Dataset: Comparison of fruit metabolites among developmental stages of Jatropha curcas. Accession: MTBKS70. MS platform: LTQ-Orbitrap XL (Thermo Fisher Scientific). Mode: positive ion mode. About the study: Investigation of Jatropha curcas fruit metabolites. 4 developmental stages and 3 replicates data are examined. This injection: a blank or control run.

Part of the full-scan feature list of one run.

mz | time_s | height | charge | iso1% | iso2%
558.249 | 146 | 2.0e4 | - | - | -
415.197 | 148 | 6.6e4 | - | - | -
235.187 | 148 | 5.5e4 | - | - | -
415.950 | 148 | 5.3e4 | - | - | -
286.015 | 148 | 2.4e4 | - | - | -
810.455 | 148 | 1.6e4 | - | - | -
251.175 | 148 | 1.5e4 | - | - | -
411.454 | 150 | 2.0e4 | - | - | -
507.253 | 150 | 1.7e4 | - | - | -
419.191 | 152 | 4.5e4 | - | - | -
151.035 | 152 | 3.1e4 | - | - | -
554.601 | 152 | 2.5e4 | - | - | -
577.118 | 152 | 2.0e4 | - | - | -
257.968 | 152 | 1.8e4 | - | - | -
197.096 | 152 | 1.7e4 | - | - | -
184.986 | 152 | 1.6e4 | - | - | -
309.004 | 152 | 1.5e4 | - | - | -
120.057 | 152 | 1.5e4 | - | - | -
215.164 | 154 | 1.8e4 | - | - | -
577.020 | 154 | 1.7e4 | - | - | -
328.285 | 154 | 1.6e4 | - | - | -
155.003 | 154 | 1.5e4 | - | - | -
352.339 | 154 | 1.4e4 | - | - | -
284.295 | 156 | 1.9e4 | - | - | -
810.391 | 158 | 2.0e4 | - | - | -
224.076 | 158 | 1.7e4 | - | - | -
193.065 | 158 | 1.7e4 | - | - | -
185.154 | 158 | 1.5e4 | - | - | -
1080.887 | 160 | 2.1e4 | - | - | -
239.237 | 160 | 1.6e4 | - | - | -
576.870 | 160 | 1.4e4 | - | - | -
376.047 | 162 | 2.6e4 | - | - | -
810.444 | 162 | 1.8e4 | - | - | -
116.107 | 162 | 1.7e4 | - | - | -
116.971 | 162 | 1.7e4 | - | - | -
580.594 | 164 | 2.9e4 | - | - | -
265.104 | 164 | 1.7e4 | - | - | -
387.268 | 164 | 1.5e4 | - | - | -
158.000 | 168 | 4.1e4 | - | - | -
151.035 | 168 | 2.9e4 | - | - | -
199.013 | 168 | 2.1e4 | - | - | -
578.597 | 168 | 1.9e4 | - | - | -
577.047 | 168 | 1.9e4 | - | - | -
1080.219 | 168 | 1.4e4 | - | - | -
171.101 | 170 | 1.8e4 | - | - | -
152.997 | 170 | 1.8e4 | - | - | -
581.262 | 170 | 1.7e4 | - | - | -
222.037 | 170 | 1.7e4 | - | - | -
324.217 | 170 | 1.4e4 | - | - | -
157.122 | 172 | 2.2e4 | - | - | -
821.907 | 172 | 2.2e4 | - | - | -
199.212 | 172 | 2.0e4 | - | - | -
810.946 | 172 | 1.8e4 | - | - | -
250.956 | 174 | 2.2e4 | - | - | -
183.138 | 174 | 1.5e4 | - | - | -
181.101 | 176 | 6.0e4 | - | - | -
329.324 | 176 | 2.9e4 | - | - | -
423.202 | 176 | 2.2e4 | - | - | -
183.102 | 176 | 2.0e4 | - | - | -
569.265 | 178 | 2.0e4 | - | - | -
199.214 | 178 | 1.8e4 | - | - | -
144.043 | 178 | 1.5e4 | - | - | -
235.169 | 180 | 3.9e4 | - | - | -
235.171 | 180 | 3.0e4 | - | - | -
579.268 | 180 | 2.4e4 | - | - | -
419.693 | 180 | 2.3e4 | - | - | -
186.956 | 180 | 2.0e4 | - | - | -
159.113 | 180 | 1.7e4 | - | - | -
235.175 | 184 | 6.5e4 | - | - | -
179.064 | 184 | 3.6e4 | - | - | -
225.185 | 184 | 1.9e4 | - | - | -
189.070 | 184 | 1.8e4 | - | - | -
159.969 | 184 | 1.5e4 | - | - | -
569.599 | 184 | 1.4e4 | - | - | -
635.296 | 186 | 1.5e4 | - | - | -
535.271 | 188 | 4.4e4 | - | - | -
235.191 | 188 | 2.8e4 | - | - | -
151.035 | 188 | 2.4e4 | - | - | -
548.269 | 188 | 2.1e4 | - | - | -
464.373 | 188 | 1.9e4 | - | - | -
273.040 | 188 | 1.8e4 | - | - | -
131.070 | 188 | 1.4e4 | - | - | -
553.930 | 190 | 4.8e4 | - | - | -
199.133 | 190 | 3.6e4 | - | - | -
171.101 | 190 | 2.6e4 | - | - | -
173.099 | 190 | 1.9e4 | - | - | -
188.706 | 190 | 1.5e4 | - | - | -
103.088 | 190 | 1.5e4 | - | - | -
178.037 | 192 | 6.7e4 | - | - | -
412.202 | 192 | 6.2e4 | - | - | -
213.185 | 194 | 1.8e4 | - | - | -
197.081 | 194 | 1.5e4 | - | - | -
180.990 | 194 | 1.4e4 | - | - | -
151.035 | 196 | 2.8e4 | - | - | -
312.175 | 196 | 1.6e4 | - | - | -
224.185 | 196 | 1.5e4 | - | - | -
423.202 | 198 | 2.9e4 | - | - | -
1133.742 | 198 | 2.8e4 | - | - | -
577.195 | 198 | 2.6e4 | - | - | -
573.333 | 198 | 2.1e4 | - | - | -
285.221 | 198 | 1.5e4 | - | - | -
380.042 | 200 | 3.3e4 | - | - | -
188.723 | 200 | 2.8e4 | - | - | -
187.133 | 200 | 2.4e4 | - | - | -
220.039 | 200 | 2.3e4 | - | - | -
180.159 | 200 | 2.3e4 | - | - | -
224.076 | 200 | 1.8e4 | - | - | -
115.039 | 200 | 1.5e4 | - | - | -
102.094 | 202 | 2.6e4 | - | - | -
159.113 | 202 | 2.1e4 | - | - | -
378.024 | 202 | 1.6e4 | - | - | -
376.027 | 202 | 1.5e4 | - | - | -
169.122 | 204 | 2.2e4 | - | - | -
211.169 | 204 | 2.0e4 | - | - | -
196.091 | 204 | 2.0e4 | - | - | -
230.175 | 204 | 2.0e4 | - | - | -
826.911 | 204 | 1.9e4 | - | - | -
199.216 | 206 | 2.4e4 | - | - | -
577.069 | 206 | 1.9e4 | - | - | -
251.175 | 206 | 1.7e4 | - | - | -
1081.218 | 206 | 1.6e4 | - | - | -
183.138 | 206 | 1.5e4 | - | - | -
199.021 | 208 | 1.8e4 | - | - | -
810.378 | 208 | 1.6e4 | - | - | -
159.084 | 210 | 2.4e4 | - | - | -
141.091 | 212 | 2.8e4 | - | - | -
149.003 | 212 | 1.8e4 | - | - | -
314.305 | 212 | 1.8e4 | - | - | -
159.102 | 213 | 2.2e4 | - | - | -
202.011 | 213 | 2.0e4 | - | - | -
577.312 | 213 | 1.7e4 | - | - | -
1080.886 | 215 | 2.0e4 | - | - | -
184.112 | 215 | 1.6e4 | - | - | -
232.169 | 215 | 1.6e4 | - | - | -
151.035 | 217 | 2.5e4 | - | - | -
286.015 | 217 | 2.1e4 | - | - | -
152.997 | 217 | 1.9e4 | - | - | -
577.328 | 220 | 3.0e4 | - | - | -
556.941 | 220 | 2.0e4 | - | - | -
174.034 | 220 | 1.8e4 | - | - | -
541.949 | 220 | 1.8e4 | - | - | -
419.191 | 222 | 5.7e4 | - | - | -
554.263 | 222 | 2.8e4 | - | - | -
580.594 | 222 | 2.7e4 | - | - | -
577.183 | 222 | 2.4e4 | - | - | -
578.311 | 222 | 2.0e4 | - | - | -
197.058 | 222 | 2.0e4 | - | - | -
640.286 | 222 | 1.7e4 | - | - | -
188.129 | 222 | 1.6e4 | - | - | -
135.102 | 222 | 1.4e4 | - | - | -
472.436 | 223 | 1.8e4 | - | - | -
579.609 | 225 | 2.0e4 | - | - | -
577.274 | 225 | 2.0e4 | - | - | -
577.368 | 225 | 1.8e4 | - | - | -
250.991 | 225 | 1.5e4 | - | - | -
188.756 | 225 | 1.4e4 | - | - | -
642.273 | 225 | 1.4e4 | - | - | -
153.016 | 227 | 2.9e4 | - | - | -
569.599 | 227 | 2.5e4 | - | - | -
423.452 | 227 | 2.5e4 | - | - | -
577.195 | 227 | 2.4e4 | - | - | -
205.026 | 227 | 2.3e4 | - | - | -
199.218 | 227 | 1.8e4 | - | - | -
213.185 | 227 | 1.5e4 | - | - | -
227.200 | 229 | 1.4e4 | - | - | -
256.235 | 231 | 1.9e4 | - | - | -
221.060 | 231 | 1.6e4 | - | - | -
121.125 | 235 | 2.5e4 | - | - | -
129.055 | 235 | 2.2e4 | - | - | -
556.607 | 235 | 1.8e4 | - | - | -
577.126 | 235 | 1.7e4 | - | - | -
205.143 | 235 | 1.7e4 | - | - | -
114.091 | 235 | 1.5e4 | - | - | -
383.032 | 235 | 1.5e4 | - | - | -
116.976 | 237 | 5.8e4 | - | - | -
158.000 | 237 | 3.6e4 | - | - | -
200.033 | 237 | 2.5e4 | - | - | -
554.601 | 237 | 2.3e4 | 3 | 77 | -
1140.655 | 237 | 2.1e4 | - | - | -
376.048 | 237 | 1.9e4 | - | - | -
810.445 | 237 | 1.7e4 | - | - | -
577.249 | 237 | 1.6e4 | - | - | -
309.003 | 237 | 1.5e4 | - | - | -
419.692 | 237 | 1.4e4 | - | - | -
570.826 | 239 | 2.2e4 | - | - | -
826.409 | 239 | 2.0e4 | - | - | -
235.175 | 241 | 6.2e4 | - | - | -
534.936 | 241 | 4.1e4 | - | - | -
577.396 | 241 | 2.3e4 | - | - | -
372.319 | 241 | 1.7e4 | - | - | -
285.221 | 241 | 1.6e4 | - | - | -
1080.887 | 243 | 2.4e4 | - | - | -
311.001 | 243 | 1.8e4 | - | - | -
216.159 | 243 | 1.7e4 | - | - | -
810.947 | 243 | 1.6e4 | - | - | -
199.219 | 245 | 2.2e4 | - | - | -
157.122 | 245 | 2.2e4 | - | - | -
378.024 | 245 | 1.5e4 | - | - | -
380.042 | 247 | 3.6e4 | - | - | -
412.453 | 247 | 3.1e4 | - | - | -
251.185 | 247 | 2.5e4 | - | - | -
577.445 | 247 | 2.1e4 | - | - | -
822.409 | 247 | 1.8e4 | - | - | -
184.112 | 247 | 1.6e4 | - | - | -
180.990 | 247 | 1.4e4 | - | - | -
579.608 | 249 | 2.5e4 | - | - | -
1149.763 | 249 | 2.1e4 | - | - | -
222.961 | 249 | 1.7e4 | - | - | -
415.950 | 251 | 2.6e4 | - | - | -
255.195 | 251 | 2.5e4 | - | - | -
352.339 | 251 | 2.1e4 | - | - | -
197.154 | 251 | 1.9e4 | - | - | -
1080.219 | 251 | 1.7e4 | - | - | -
546.612 | 253 | 3.0e4 | - | - | -
232.980 | 253 | 2.5e4 | - | - | -
423.202 | 253 | 2.4e4 | - | - | -
239.237 | 253 | 1.9e4 | - | - | -
171.101 | 253 | 1.7e4 | - | - | -
235.175 | 255 | 6.5e4 | - | - | -
810.387 | 255 | 2.6e4 | 2 | 79 | -
159.102 | 255 | 1.9e4 | - | - | -
556.607 | 257 | 2.8e4 | - | - | -
535.604 | 257 | 2.2e4 | - | - | -
549.266 | 258 | 4.2e4 | - | - | -
199.169 | 258 | 1.9e4 | - | - | -
577.433 | 258 | 1.9e4 | - | - | -
1104.705 | 258 | 1.8e4 | - | - | -
233.096 | 258 | 1.7e4 | - | - | -
238.201 | 258 | 1.6e4 | - | - | -
314.305 | 258 | 1.6e4 | - | - | -
188.706 | 258 | 1.4e4 | - | - | -
821.907 | 260 | 3.1e4 | - | - | -
577.338 | 260 | 2.1e4 | - | - | -
199.021 | 260 | 1.6e4 | - | - | -
437.345 | 262 | 5.4e4 | - | - | -
755.063 | 262 | 2.0e4 | - | - | -
411.454 | 262 | 1.7e4 | - | - | -
216.207 | 262 | 1.6e4 | - | - | -
193.143 | 262 | 1.6e4 | - | - | -
753.065 | 264 | 2.9e4 | - | - | -
236.164 | 264 | 2.5e4 | - | - | -
230.175 | 264 | 2.5e4 | - | - | -
555.935 | 264 | 2.5e4 | - | - | -
577.299 | 264 | 1.8e4 | - | - | -
579.270 | 264 | 1.8e4 | - | - | -
766.315 | 264 | 1.8e4 | - | - | -
309.987 | 264 | 1.8e4 | - | - | -
324.217 | 264 | 1.8e4 | - | - | -
295.267 | 264 | 1.7e4 | - | - | -
164.066 | 264 | 1.6e4 | - | - | -
173.099 | 264 | 1.5e4 | - | - | -
152.016 | 266 | 2.3e4 | - | - | -
102.094 | 266 | 1.5e4 | - | - | -
472.436 | 268 | 2.1e4 | - | - | -
308.269 | 270 | 2.0e4 | - | - | -
577.199 | 270 | 1.7e4 | - | - | -
218.079 | 270 | 1.6e4 | - | - | -
183.102 | 272 | 2.8e4 | - | - | -
307.990 | 272 | 2.4e4 | - | - | -
244.191 | 272 | 2.2e4 | - | - | -
580.928 | 272 | 2.2e4 | - | - | -
115.039 | 272 | 1.9e4 | - | - | -
577.092 | 272 | 1.7e4 | - | - | -
226.159 | 272 | 1.4e4 | - | - | -
1132.738 | 273 | 2.3e4 | 1 | 99 | -
577.130 | 273 | 2.3e4 | - | - | -
224.186 | 273 | 2.2e4 | - | - | -
577.114 | 273 | 1.9e4 | - | - | -
128.107 | 273 | 1.8e4 | - | - | -
577.267 | 273 | 1.7e4 | - | - | -
199.232 | 273 | 1.5e4 | - | - | -
199.221 | 275 | 2.2e4 | - | - | -
129.055 | 275 | 2.2e4 | - | - | -
312.175 | 275 | 2.1e4 | - | - | -
265.104 | 275 | 1.8e4 | - | - | -
235.185 | 277 | 7.1e4 | - | - | -
116.976 | 277 | 5.5e4 | - | - | -
157.086 | 277 | 2.4e4 | - | - | -
103.088 | 277 | 2.4e4 | - | - | -
251.034 | 277 | 2.1e4 | - | - | -
376.048 | 277 | 1.6e4 | - | - | -
810.947 | 277 | 1.4e4 | - | - | -
235.175 | 279 | 7.1e4 | - | - | -
235.186 | 279 | 6.5e4 | - | - | -
235.170 | 279 | 3.7e4 | - | - | -
378.045 | 279 | 3.6e4 | - | - | -
110.020 | 279 | 3.5e4 | - | - | -
184.112 | 279 | 1.6e4 | - | - | -
826.911 | 281 | 2.9e4 | - | - | -
556.607 | 281 | 2.9e4 | - | - | -
185.117 | 281 | 2.6e4 | - | - | -
376.027 | 281 | 1.9e4 | - | - | -
378.025 | 281 | 1.9e4 | - | - | -
110.009 | 283 | 7.1e4 | - | - | -
111.039 | 283 | 3.4e4 | - | - | -
188.726 | 283 | 3.0e4 | - | - | -
188.727 | 283 | 2.5e4 | - | - | -
548.269 | 283 | 2.2e4 | - | - | -
343.303 | 283 | 1.9e4 | - | - | -
577.256 | 283 | 1.5e4 | - | - | -
190.979 | 285 | 6.3e4 | - | - | -
192.976 | 285 | 5.8e4 | - | - | -
153.948 | 285 | 5.5e4 | - | - | -
151.950 | 285 | 5.5e4 | - | - | -
143.997 | 285 | 5.3e4 | - | - | -
186.044 | 285 | 5.1e4 | - | - | -
419.192 | 285 | 4.5e4 | - | - | -
419.442 | 285 | 3.5e4 | - | - | -
559.254 | 285 | 3.3e4 | - | - | -
111.020 | 285 | 2.6e4 | - | - | -
145.017 | 285 | 2.4e4 | - | - | -
211.169 | 285 | 1.9e4 | - | - | -
562.336 | 285 | 1.8e4 | - | - | -
120.057 | 287 | 3.9e4 | - | - | -
311.001 | 287 | 1.9e4 | - | - | -
578.813 | 287 | 1.8e4 | - | - | -
232.170 | 287 | 1.8e4 | - | - | -
169.086 | 287 | 1.7e4 | - | - | -
180.990 | 287 | 1.7e4 | - | - | -
564.334 | 289 | 2.9e4 | - | - | -
547.936 | 289 | 2.8e4 | - | - | -
564.936 | 289 | 2.4e4 | - | - | -
203.059 | 289 | 2.3e4 | - | - | -
237.110 | 289 | 2.2e4 | - | - | -
416.953 | 289 | 2.2e4 | - | - | -
116.971 | 289 | 1.4e4 | - | - | -
180.159 | 291 | 1.7e4 | - | - | -
268.061 | 291 | 1.6e4 | - | - | -
416.373 | 292 | 3.6e4 | - | - | -
535.271 | 292 | 3.4e4 | - | - | -
285.279 | 292 | 2.9e4 | - | - | -
233.096 | 292 | 2.4e4 | - | - | -
242.043 | 292 | 2.3e4 | - | - | -
577.149 | 292 | 2.1e4 | - | - | -
188.739 | 292 | 2.0e4 | - | - | -
205.026 | 292 | 1.7e4 | - | - | -
309.004 | 292 | 1.7e4 | - | - | -
577.097 | 292 | 1.7e4 | - | - | -
548.933 | 294 | 5.6e4 | - | - | -
213.185 | 294 | 2.0e4 | - | - | -
316.285 | 294 | 1.5e4 | - | - | -
642.273 | 294 | 1.5e4 | - | - | -
535.604 | 294 | 1.5e4 | - | - | -
558.585 | 296 | 5.9e4 | - | - | -
149.003 | 296 | 1.6e4 | - | - | -
196.091 | 298 | 3.0e4 | - | - | -
569.599 | 298 | 2.5e4 | - | - | -
255.195 | 298 | 2.3e4 | - | - | -
171.102 | 298 | 2.1e4 | - | - | -
116.971 | 298 | 1.9e4 | - | - | -
185.154 | 298 | 1.9e4 | - | - | -
251.175 | 298 | 1.7e4 | - | - | -
181.986 | 298 | 1.7e4 | - | - | -
563.832 | 300 | 5.0e4 | - | - | -
555.935 | 300 | 2.2e4 | - | - | -
180.081 | 300 | 1.5e4 | - | - | -
235.169 | 302 | 4.2e4 | - | - | -
309.987 | 302 | 2.9e4 | - | - | -
810.389 | 302 | 2.0e4 | - | - | -
376.049 | 302 | 1.9e4 | - | - | -
333.097 | 302 | 1.6e4 | - | - | -
581.253 | 302 | 1.5e4 | - | - | -
151.035 | 304 | 3.3e4 | - | - | -
266.233 | 304 | 1.6e4 | - | - | -
751.069 | 304 | 1.6e4 | - | - | -
579.275 | 306 | 3.4e4 | - | - | -
202.012 | 306 | 1.4e4 | - | - | -
199.222 | 308 | 2.4e4 | - | - | -
576.995 | 308 | 1.9e4 | - | - | -
579.942 | 308 | 1.6e4 | - | - | -
178.009 | 310 | 1.6e4 | - | - | -
184.112 | 312 | 1.9e4 | - | - | -
581.262 | 312 | 1.8e4 | - | - | -
101.096 | 312 | 1.6e4 | - | - | -
188.700 | 312 | 1.4e4 | - | - | -
546.612 | 313 | 2.8e4 | - | - | -
199.223 | 313 | 2.3e4 | - | - | -
131.070 | 313 | 2.0e4 | - | - | -
577.033 | 313 | 2.0e4 | - | - | -
470.356 | 313 | 1.9e4 | - | - | -
199.021 | 313 | 1.7e4 | - | - | -
167.107 | 313 | 1.6e4 | - | - | -
153.016 | 315 | 4.4e4 | - | - | -
380.041 | 315 | 2.1e4 | - | - | -
104.009 | 317 | 1.6e4 | - | - | -
383.032 | 317 | 1.5e4 | - | - | -
141.089 | 319 | 4.9e4 | - | - | -
257.162 | 319 | 4.4e4 | - | - | -
832.397 | 319 | 3.5e4 | - | - | -
631.262 | 319 | 3.4e4 | - | - | -
193.131 | 319 | 3.0e4 | - | - | -
185.115 | 319 | 3.0e4 | - | - | -
307.990 | 319 | 2.5e4 | - | - | -
429.240 | 321 | 4.6e4 | - | - | -
173.078 | 321 | 3.6e4 | - | - | -
271.188 | 321 | 2.1e4 | - | - | -
203.053 | 321 | 1.9e4 | - | - | -
164.066 | 321 | 1.6e4 | - | - | -
250.956 | 321 | 1.6e4 | - | - | -
416.953 | 321 | 1.6e4 | - | - | -
